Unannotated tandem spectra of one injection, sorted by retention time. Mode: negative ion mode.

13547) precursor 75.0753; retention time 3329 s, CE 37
Peak: 72.993 / 999

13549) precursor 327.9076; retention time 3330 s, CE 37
Peak: 126.905 / 999

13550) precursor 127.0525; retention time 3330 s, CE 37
Peak: 126.905 / 999

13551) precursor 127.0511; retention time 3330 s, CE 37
Peak: 126.905 / 999
Peak: 127.049 / 6

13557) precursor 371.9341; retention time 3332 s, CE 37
Peak: 126.905 / 999

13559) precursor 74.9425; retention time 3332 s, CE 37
Peak: 72.993 / 999

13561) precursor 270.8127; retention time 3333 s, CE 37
Peak: 126.905 / 999

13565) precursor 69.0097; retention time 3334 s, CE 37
Peak: 58.314 / 457
Peak: 59.266 / 469
Peak: 69.010 / 999

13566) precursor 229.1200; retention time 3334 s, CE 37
Peak: 77.100 / 406
Peak: 85.030 / 933
Peak: 101.924 / 581
Peak: 229.121 / 999

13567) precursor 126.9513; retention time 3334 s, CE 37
Peak: 126.905 / 999
Peak: 127.049 / 6

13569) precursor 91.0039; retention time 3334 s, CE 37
Peak: 73.147 / 999

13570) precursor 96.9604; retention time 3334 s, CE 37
Peak: 62.142 / 31
Peak: 72.143 / 70
Peak: 87.797 / 34
Peak: 96.960 / 999

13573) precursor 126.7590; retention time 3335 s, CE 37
Peak: 126.905 / 999
Peak: 127.048 / 6

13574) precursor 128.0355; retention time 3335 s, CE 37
Peak: 50.032 / 138
Peak: 63.865 / 174
Peak: 67.557 / 153
Peak: 72.417 / 324
Peak: 78.189 / 143
Peak: 101.972 / 157
Peak: 128.036 / 999

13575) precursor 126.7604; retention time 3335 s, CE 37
Peak: 126.905 / 999
Peak: 127.048 / 6

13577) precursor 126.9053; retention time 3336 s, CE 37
Peak: 126.905 / 999

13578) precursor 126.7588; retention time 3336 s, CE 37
Peak: 126.905 / 999
Peak: 127.050 / 7

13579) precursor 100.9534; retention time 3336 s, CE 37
Peak: 84.951 / 999

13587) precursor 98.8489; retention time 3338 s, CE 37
Peak: 82.954 / 999

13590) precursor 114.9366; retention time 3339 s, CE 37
Peak: 67.202 / 24
Peak: 77.474 / 22
Peak: 78.014 / 25
Peak: 114.937 / 999

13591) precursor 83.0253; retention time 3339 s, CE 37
Peak: 53.402 / 29
Peak: 65.163 / 32
Peak: 67.917 / 33
Peak: 75.099 / 34
Peak: 83.025 / 999

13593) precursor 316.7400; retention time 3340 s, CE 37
Peak: 126.905 / 269
Peak: 243.939 / 20
Peak: 296.197 / 20
Peak: 316.741 / 999

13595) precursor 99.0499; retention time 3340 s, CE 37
Peak: 82.954 / 999

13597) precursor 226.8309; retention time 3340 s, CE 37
Peak: 71.050 / 136
Peak: 99.926 / 593
Peak: 226.831 / 999

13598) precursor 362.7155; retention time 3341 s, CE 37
Peak: 83.291 / 41
Peak: 126.905 / 597
Peak: 362.716 / 999

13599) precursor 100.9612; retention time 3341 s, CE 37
Peak: 84.951 / 999

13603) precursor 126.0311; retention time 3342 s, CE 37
Peak: 76.217 / 976
Peak: 116.425 / 999

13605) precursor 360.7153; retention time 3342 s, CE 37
Peak: 70.443 / 56
Peak: 71.139 / 116
Peak: 71.143 / 314
Peak: 78.351 / 58
Peak: 91.298 / 62
Peak: 126.905 / 792
Peak: 134.297 / 53
Peak: 338.175 / 62
Peak: 360.716 / 999

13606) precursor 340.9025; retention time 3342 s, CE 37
Peak: 53.330 / 57
Peak: 64.778 / 62
Peak: 69.431 / 54
Peak: 71.013 / 403
Peak: 74.660 / 64
Peak: 96.729 / 58
Peak: 107.714 / 63
Peak: 126.905 / 999
Peak: 132.735 / 57
Peak: 147.002 / 61

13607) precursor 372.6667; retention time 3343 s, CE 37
Peak: 126.905 / 999

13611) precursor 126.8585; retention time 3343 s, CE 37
Peak: 126.905 / 999

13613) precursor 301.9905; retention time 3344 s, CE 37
Peak: 55.101 / 50
Peak: 57.375 / 44
Peak: 71.971 / 88
Peak: 75.498 / 46
Peak: 119.905 / 44
Peak: 126.905 / 999

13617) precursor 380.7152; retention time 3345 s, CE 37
Peak: 126.905 / 999
Peak: 380.716 / 104

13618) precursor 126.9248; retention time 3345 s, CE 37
Peak: 126.905 / 999
Peak: 127.049 / 7

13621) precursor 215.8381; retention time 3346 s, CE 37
Peak: 126.905 / 519
Peak: 215.838 / 999

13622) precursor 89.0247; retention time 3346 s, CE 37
Peak: 54.730 / 253
Peak: 81.412 / 187
Peak: 89.025 / 999

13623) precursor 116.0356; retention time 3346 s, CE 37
Peak: 69.420 / 999

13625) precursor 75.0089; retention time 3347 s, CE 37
Peak: 72.993 / 75
Peak: 75.009 / 999

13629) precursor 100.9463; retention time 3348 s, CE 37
Peak: 84.951 / 47
Peak: 100.946 / 999

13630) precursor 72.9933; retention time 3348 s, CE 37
Peak: 51.939 / 172
Peak: 52.415 / 183
Peak: 58.815 / 190
Peak: 72.993 / 999

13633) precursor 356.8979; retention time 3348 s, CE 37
Peak: 126.905 / 999

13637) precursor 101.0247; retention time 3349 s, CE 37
Peak: 84.951 / 999

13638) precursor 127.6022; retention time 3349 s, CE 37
Peak: 52.465 / 605
Peak: 52.550 / 667
Peak: 55.271 / 621
Peak: 70.818 / 728
Peak: 72.429 / 999
Peak: 82.028 / 691
Peak: 84.354 / 620

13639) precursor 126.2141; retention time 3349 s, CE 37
Peak: 55.573 / 403
Peak: 61.658 / 379
Peak: 72.426 / 421
Peak: 81.071 / 486
Peak: 91.548 / 352
Peak: 126.210 / 999

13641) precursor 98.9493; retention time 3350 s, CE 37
Peak: 82.954 / 41
Peak: 98.949 / 999

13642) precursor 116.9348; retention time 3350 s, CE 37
Peak: 51.106 / 43
Peak: 60.861 / 52
Peak: 73.030 / 327
Peak: 73.588 / 50
Peak: 90.816 / 46
Peak: 94.362 / 41
Peak: 99.500 / 39
Peak: 116.935 / 999

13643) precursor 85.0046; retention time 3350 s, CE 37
Peak: 69.454 / 178
Peak: 82.085 / 161
Peak: 85.005 / 999

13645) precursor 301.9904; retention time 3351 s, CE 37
Peak: 126.905 / 999

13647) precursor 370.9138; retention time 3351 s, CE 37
Peak: 76.076 / 66
Peak: 126.906 / 999
Peak: 127.971 / 71
Peak: 133.922 / 64
Peak: 162.078 / 63
Peak: 333.210 / 76
Peak: 354.391 / 79

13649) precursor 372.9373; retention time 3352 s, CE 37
Peak: 126.905 / 999

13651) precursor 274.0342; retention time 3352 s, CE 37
Peak: 53.969 / 96
Peak: 67.147 / 84
Peak: 68.530 / 75
Peak: 98.949 / 999
Peak: 104.838 / 82
Peak: 124.848 / 85
Peak: 139.377 / 85
Peak: 210.606 / 82

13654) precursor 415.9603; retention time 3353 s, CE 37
Peak: 72.418 / 43
Peak: 126.905 / 999

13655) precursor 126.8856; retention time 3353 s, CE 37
Peak: 126.905 / 999
Peak: 127.049 / 10

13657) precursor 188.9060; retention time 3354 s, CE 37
Peak: 51.565 / 594
Peak: 53.473 / 594
Peak: 55.513 / 524
Peak: 63.778 / 562
Peak: 72.422 / 911
Peak: 76.939 / 574
Peak: 114.719 / 522
Peak: 126.792 / 519
Peak: 126.905 / 999
Peak: 130.206 / 505
Peak: 163.960 / 517

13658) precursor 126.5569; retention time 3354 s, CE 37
Peak: 126.906 / 999
Peak: 127.049 / 11

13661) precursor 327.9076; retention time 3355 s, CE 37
Peak: 126.905 / 999

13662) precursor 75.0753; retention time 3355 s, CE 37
Peak: 70.872 / 275
Peak: 72.993 / 999

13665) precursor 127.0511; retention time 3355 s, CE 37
Peak: 126.905 / 999

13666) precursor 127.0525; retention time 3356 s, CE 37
Peak: 126.905 / 999
Peak: 127.050 / 6

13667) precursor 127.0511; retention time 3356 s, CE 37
Peak: 126.905 / 999
Peak: 127.050 / 8

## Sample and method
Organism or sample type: Mus musculus
Instrument: Thermo Q Exactive Plus Orbitrap
Sample: genotype: wild type; material: primary hepatocytes; time: 60 min after glutamine; treatment: 5 mM glutamine resupply after glutamine-free medium; chromatography: Other; HILICpak VT50 2D column (150 mm x 2.0 mm, 5 µm particle size, Shodex, Japan)
Title: GLS2KO vs WT mouse hepatocytes
Repository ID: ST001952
